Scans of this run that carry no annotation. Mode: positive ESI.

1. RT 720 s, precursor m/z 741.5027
No.  Ion m/z  abundance
1  74.062  16
2  225.021  19
3  226.933  25
4  359.020  23
5  670.615  20
6  675.603  21
7  739.505  28
8  739.599  27
9  741.503  999

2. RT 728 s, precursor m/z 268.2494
No.  Ion m/z  abundance
1  71.048  50
2  83.050  75
3  86.062  64
4  109.070  59
5  128.112  50
6  136.034  62
7  184.181  56
8  186.199  318
9  224.221  64
10  226.235  999
11  227.240  178
12  268.246  213

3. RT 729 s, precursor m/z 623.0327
No.  Ion m/z  abundance
1  216.906  37
2  226.934  44
3  274.920  42
4  289.930  70
5  329.950  41
6  331.942  93
7  351.952  68
8  352.938  37
9  353.947  36
10  373.952  38
11  391.969  36
12  393.963  174
13  395.958  44
14  411.974  39
15  413.968  127
16  415.968  95
17  455.985  128
18  457.979  54
19  475.990  184
20  477.984  350
21  540.002  859
22  541.007  103
23  558.015  246
24  623.032  999

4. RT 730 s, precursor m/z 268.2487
No.  Ion m/z  abundance
1  97.069  54
2  102.096  39
3  109.073  47
4  123.085  42
5  142.134  65
6  156.152  48
7  170.166  42
8  185.097  37
9  186.200  288
10  187.205  92
11  224.220  113
12  226.200  34
13  226.235  999
14  227.239  139
15  236.098  34
16  268.246  68

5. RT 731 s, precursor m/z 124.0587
No.  Ion m/z  abundance
1  64.890  54
2  65.999  45
3  83.027  306
4  84.015  45
5  84.031  55
6  95.033  38
7  106.037  47
8  107.030  97
9  109.044  47
10  122.057  40
11  124.060  999

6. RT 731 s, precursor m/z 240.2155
No.  Ion m/z  abundance
1  69.033  58
2  83.051  34
3  86.062  25
4  95.055  46
5  107.054  26
6  111.087  27
7  114.097  50
8  128.116  62
9  142.137  37
10  181.137  29
11  196.192  29
12  197.090  29
13  198.202  999
14  199.206  126
15  200.127  26
16  240.216  105

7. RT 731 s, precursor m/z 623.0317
No.  Ion m/z  abundance
1  200.934  49
2  216.904  48
3  226.933  88
4  289.927  41
5  290.918  43
6  331.942  93
7  351.952  73
8  393.963  156
9  395.957  42
10  413.969  126
11  415.968  112
12  455.980  123
13  457.982  65
14  475.988  139
15  477.982  311
16  540.003  839
17  541.006  92
18  558.017  210
19  559.015  52
20  623.032  999

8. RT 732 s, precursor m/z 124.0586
No.  Ion m/z  abundance
1  77.003  48
2  80.016  18
3  83.025  357
4  84.027  23
5  106.034  32
6  107.031  170
7  109.046  18
8  120.053  17
9  122.058  35
10  124.059  999

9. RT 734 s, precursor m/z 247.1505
No.  Ion m/z  abundance
1  83.025  40
2  107.030  88
3  124.058  999
4  125.061  52
5  148.062  215
6  149.062  13
7  165.091  101
8  189.091  30

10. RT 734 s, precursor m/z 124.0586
No.  Ion m/z  abundance
1  65.998  55
2  66.994  48
3  83.027  219
4  107.029  124
5  116.942  81
6  124.058  999

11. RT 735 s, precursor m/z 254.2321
No.  Ion m/z  abundance
1  83.052  99
2  95.052  37
3  97.068  45
4  109.070  33
5  114.104  22
6  123.090  36
7  137.106  21
8  156.147  46
9  172.065  38
10  192.851  20
11  195.188  31
12  210.199  21
13  212.218  999
14  213.223  105
15  254.233  140

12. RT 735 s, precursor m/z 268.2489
No.  Ion m/z  abundance
1  69.031  66
2  83.051  89
3  86.061  45
4  95.053  47
5  96.052  33
6  97.068  101
7  98.064  39
8  100.081  69
9  142.131  42
10  148.056  32
11  172.063  54
12  186.202  288
13  200.004  33
14  213.094  42
15  226.235  999
16  227.240  213
17  228.115  32
18  268.247  125

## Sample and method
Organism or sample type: Rivulariaceae (cyanobacteria)
Acquired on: maXis
Preparation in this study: Cyanobacteria extracts and SPE fractions; UltiMate 3000 UPLC, Kinetex 1.7 um C18 column (50x2.1 mm), maXis Impact HD Q-TOF, ESI.
Study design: Extracts and solid-phase extraction (SPE) fractions of cyanobacteria (Rivulariaceae) were analysed by LC-MS/MS for molecular networking. The runs include crude extracts, SPE fractions, methanol blanks and QC samples; no treatment comparison is designed.
Method: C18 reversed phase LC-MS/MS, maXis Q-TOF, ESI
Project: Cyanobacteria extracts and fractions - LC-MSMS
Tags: Rivulariaceae, Cyanobacteria
